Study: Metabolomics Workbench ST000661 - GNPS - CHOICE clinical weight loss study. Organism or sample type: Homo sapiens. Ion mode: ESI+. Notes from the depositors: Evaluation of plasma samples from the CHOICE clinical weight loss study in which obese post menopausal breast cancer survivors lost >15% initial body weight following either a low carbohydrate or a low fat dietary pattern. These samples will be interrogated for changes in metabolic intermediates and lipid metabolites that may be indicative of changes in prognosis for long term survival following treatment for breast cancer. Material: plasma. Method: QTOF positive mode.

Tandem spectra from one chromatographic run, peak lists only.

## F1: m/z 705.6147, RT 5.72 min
184.0737 100
185.0761 30
186.0781 15
687.5690 3

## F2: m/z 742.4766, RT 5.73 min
184.0726 100
358.2253 12
385.2730 52
508.2708 19
601.4556 16
601.4672 10
683.4643 86
740.1910 17
742.4837 9

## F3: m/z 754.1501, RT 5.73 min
125.0021 7
184.0747 100
184.0999 33
478.3275 39
703.5787 16
725.5710 32

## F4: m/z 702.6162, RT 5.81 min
125.0003 3
184.0743 100
185.0772 3
685.5547 4

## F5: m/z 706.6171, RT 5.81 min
125.0019 4
184.0739 100
185.0770 45
186.0784 37
187.0812 6
688.5746 4

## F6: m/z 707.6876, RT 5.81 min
125.0003 3
184.0735 100
185.0770 45
186.0777 51
187.0811 15
188.0841 3
687.5547 3
689.5883 6

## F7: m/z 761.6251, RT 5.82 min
125.0016 5
184.0736 60
685.5695 3
703.5709 100
761.6180 14

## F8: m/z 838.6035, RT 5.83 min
184.0743 23
780.5546 100
838.6028 13

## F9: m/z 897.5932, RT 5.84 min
184.0739 25
703.5741 100
897.6064 16

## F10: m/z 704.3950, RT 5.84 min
125.0001 6
184.0736 100
185.0759 15
685.5619 3
686.5682 4
702.3394 3

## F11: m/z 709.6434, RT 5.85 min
124.9997 6
184.0740 100
185.0772 41
186.0774 35
187.0847 6
496.5129 8
526.5194 26
650.5133 52
707.3223 6
709.6383 5

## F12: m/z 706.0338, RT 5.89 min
124.9994 4
184.0727 100
185.0769 23
186.0786 10

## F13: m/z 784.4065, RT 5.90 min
124.9999 3
184.0733 100
185.0770 21
186.0773 9
782.0733 7

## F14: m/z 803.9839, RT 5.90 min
184.0733 35
620.4775 6
621.4864 7
744.4490 5
745.4752 12
745.5585 100
745.5877 9

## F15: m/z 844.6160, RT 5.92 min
184.0741 4
185.0756 1
264.2689 9
282.2744 1
408.2137 1
490.4958 1
502.4926 3
504.5142 1
520.5083 5
661.4540 1
661.4692 1
784.4886 1
785.4536 12
785.5758 1
786.5775 3
841.8959 1
844.6093 100

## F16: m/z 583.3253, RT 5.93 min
155.0080 21
155.0227 8
195.0360 22
341.3058 55
371.0413 8
371.0582 42
389.0725 16
421.2705 21
429.3153 4
565.3107 79
583.3299 100

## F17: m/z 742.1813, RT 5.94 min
125.0012 14
166.0602 8
184.0740 100
336.2213 8
396.2253 9
469.2916 6
528.5057 11
528.5259 5
546.5254 8
546.5380 4
547.5418 3
569.4896 3
711.5873 4
712.5179 3
712.5419 7
729.6056 7
735.5674 4
739.6973 4
739.7126 4

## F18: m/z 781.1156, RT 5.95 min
125.0007 5
184.0740 100
778.0839 4

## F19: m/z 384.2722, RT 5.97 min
71.0806 4
86.0959 3
118.9210 10
136.9306 3
136.9388 2
162.9470 53
180.9566 3
184.0689 4
222.0199 12
260.2454 3
262.2517 26
264.2699 2
264.3003 3
322.2495 2
375.2700 42
381.1421 2
384.2734 100

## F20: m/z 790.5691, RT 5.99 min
184.0742 33
732.5522 100
790.5751 83

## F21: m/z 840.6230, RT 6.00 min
184.0738 23
782.5679 100

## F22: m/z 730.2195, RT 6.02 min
124.9998 5
184.0733 100
185.0753 5
711.5685 3
728.6678 3

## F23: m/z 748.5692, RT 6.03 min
125.0030 7
184.0728 100
185.0800 19
185.0927 3
550.4933 6
607.5109 14

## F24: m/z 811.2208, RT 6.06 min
86.0977 4
125.0010 15
166.0632 4
184.0734 80
184.8557 7
185.0767 20
186.0773 14
187.0802 4
478.3279 6
496.3396 9
550.3230 3
568.3318 4
623.4976 3
623.5188 4
806.5671 100
807.9747 4
809.5873 3

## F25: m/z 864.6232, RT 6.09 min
184.0736 17
522.5261 4
540.5347 8
806.5673 100
864.6245 15

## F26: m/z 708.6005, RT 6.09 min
86.0974 1
184.0735 35
185.0787 17
186.0779 14
187.0842 3
708.5979 100

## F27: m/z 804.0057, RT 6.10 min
86.1009 4
125.0018 4
184.0737 100
185.0803 19
783.5778 5

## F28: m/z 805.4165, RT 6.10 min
125.0039 3
184.0740 100

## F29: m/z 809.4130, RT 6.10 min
125.0003 5
184.0740 100
185.0762 28
186.0776 15
806.0037 4
807.0044 3

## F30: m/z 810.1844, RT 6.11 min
125.0008 6
184.0736 100
185.0769 33
186.0791 17
807.5828 4

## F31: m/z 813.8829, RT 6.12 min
124.9996 5
184.0730 100
185.0781 9
186.0807 4
343.1948 4
350.1746 4
367.1931 5
367.2054 4
419.2506 6
478.2722 12
478.3314 41
491.2519 7
526.3288 45
550.3265 29
612.5718 4
623.5000 16
624.5046 17
629.5206 7
630.5148 24
649.4244 3
685.4275 35
688.2741 5
754.4953 15
754.5316 4
761.4628 8
783.5738 4
785.4268 4
810.9647 4
811.0510 20

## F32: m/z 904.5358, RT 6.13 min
478.3266 5
526.3260 1
550.3257 3
550.3542 1
589.2153 1
600.5067 1
601.5096 2
623.5025 5
627.5208 4
627.5420 3
648.3063 3
785.4446 2
844.5016 14
887.5539 3
904.5368 100

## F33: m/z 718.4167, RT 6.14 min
125.0009 4
184.0737 100
185.0763 16
700.5806 3

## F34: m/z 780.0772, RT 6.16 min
184.0739 73
185.0771 9
186.0780 5
597.4841 9
758.5664 59
758.5903 17
759.5658 100
759.6088 6
760.5782 45

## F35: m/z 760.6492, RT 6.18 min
125.0005 5
184.0738 100
185.0765 39
186.0780 16
758.1613 9

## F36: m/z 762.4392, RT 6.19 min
125.0020 9
184.0731 100
185.0771 49
186.0793 34
187.0817 6
498.3331 3
760.5739 26

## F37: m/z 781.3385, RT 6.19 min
125.0013 20
184.0727 100
496.3419 13
721.4703 11
721.4874 16
759.5614 11
760.5881 22
761.5668 16

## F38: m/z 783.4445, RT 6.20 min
125.0004 4
184.0738 100
185.0764 14
781.0913 5

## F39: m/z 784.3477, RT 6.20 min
125.0005 5
184.0737 100
185.0759 19
186.0778 4

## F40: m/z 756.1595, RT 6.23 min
184.0724 100
185.0796 8
